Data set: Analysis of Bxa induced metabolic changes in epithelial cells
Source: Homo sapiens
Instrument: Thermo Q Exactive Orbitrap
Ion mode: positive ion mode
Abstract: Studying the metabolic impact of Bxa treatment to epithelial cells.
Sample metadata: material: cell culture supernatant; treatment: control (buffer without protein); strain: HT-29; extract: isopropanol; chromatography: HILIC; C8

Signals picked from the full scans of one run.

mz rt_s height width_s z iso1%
687.572 86 2.5e4 3 1 55
297.243 86 2.2e4 3 - -
663.572 86 2.0e4 3 1 43
520.355 86 2.0e4 2 1 34
367.336 87 5.9e4 4 1 29
492.324 87 4.1e4 3 1 34
671.577 87 3.3e4 4 1 64
475.298 87 2.4e4 3 1 30
695.576 87 2.0e4 3 1 65
758.222 87 1.2e5 3 1 63
722.609 87 2.5e4 4 1 61
728.604 87 1.9e4 3 1 39
647.459 88 5.9e4 4 1 47
714.589 88 2.4e4 3 1 35
776.233 88 1.9e4 3 - -
73.717 88 7.4e4 3 - -
75.609 88 7.2e4 3 - -
511.473 88 5.7e4 3 1 32
528.499 88 4.8e4 4 1 35
75.720 88 3.3e4 3 - -
514.483 88 2.7e4 3 1 36
75.721 88 2.2e4 3 - -
73.829 88 2.2e4 3 - -
72.703 89 6.5e4 1 - -
247.169 89 3.5e4 2 1 17
497.457 89 3.4e4 3 1 39
73.828 89 3.3e4 3 - -
702.214 89 3.1e4 3 1 57
685.436 89 2.3e4 3 1 50
736.544 89 2.3e4 3 - -
706.496 89 2.2e4 2 1 42
623.387 89 2.0e4 4 1 40
73.717 89 7.0e4 4 - -
75.609 89 7.0e4 4 - -
72.815 89 5.2e4 1 - -
468.390 90 8.7e4 4 1 28
628.195 90 3.2e4 3 1 56
643.226 91 2.7e4 2 1 40
72.704 91 2.0e5 4 - -
72.815 91 7.0e4 5 - -
554.176 91 2.2e4 3 1 40
72.815 91 1.0e5 5 - -
391.285 91 6.5e4 6 - -
70.812 91 5.9e4 4 - -
680.348 91 5.4e4 5 1 39
72.926 91 2.1e4 4 - -
371.102 91 2.0e4 4 1 27
163.582 91 2.0e4 5 - -
70.923 91 1.9e4 5 - -
70.812 92 5.7e4 6 - -
518.369 92 4.5e4 4 1 31
688.500 92 2.7e4 4 - -
473.318 92 1.9e4 3 - -
393.207 92 2.8e4 4 - -
429.373 93 6.4e4 5 1 29
204.087 93 2.1e4 6 - -
420.332 93 1.6e5 4 1 21
377.230 93 5.5e4 4 1 22
431.095 93 2.5e4 3 1 26
659.288 93 1.5e5 7 1 30
584.253 93 3.5e4 4 1 33
515.135 94 1.3e5 4 1 35
788.288 94 7.2e4 4 1 47
532.162 94 6.9e4 3 1 38
363.253 94 1.9e4 4 - -
172.115 94 5.4e4 5 - -
654.366 94 3.7e4 4 - -
462.210 94 4.3e4 4 1 31
740.277 94 2.4e4 3 1 39
345.257 94 2.0e4 3 - -
668.256 95 1.6e5 4 1 30
395.207 95 6.2e4 6 1 30
556.255 95 4.4e4 4 1 36
186.076 95 2.2e4 4 - -
531.408 95 1.5e5 4 1 35
512.286 95 9.1e4 4 1 33
467.228 95 5.1e4 4 1 26
279.159 95 3.7e4 6 - -
534.270 95 3.1e4 3 1 43
251.047 95 2.5e4 4 - -
553.390 95 2.0e4 3 - -
163.075 95 1.6e5 4 1 11
489.211 95 9.9e4 4 1 29
542.207 95 6.6e4 5 - -
337.144 95 5.0e4 4 1 14
149.023 95 4.8e4 7 - -
511.195 95 3.8e4 3 1 29
596.234 95 3.2e4 4 1 37
360.181 95 3.1e4 5 - -
343.154 96 9.9e4 4 1 20
512.416 96 6.7e4 5 1 30
546.234 96 3.0e4 4 - -
321.167 96 1.2e5 3 1 16
337.105 96 4.5e4 3 - -
583.216 96 3.6e4 2 1 31
405.160 96 3.6e4 4 - -
562.323 96 3.6e4 6 1 33
353.139 96 2.5e4 3 - -
525.181 96 1.9e4 5 - -
504.281 96 1.2e5 4 1 27
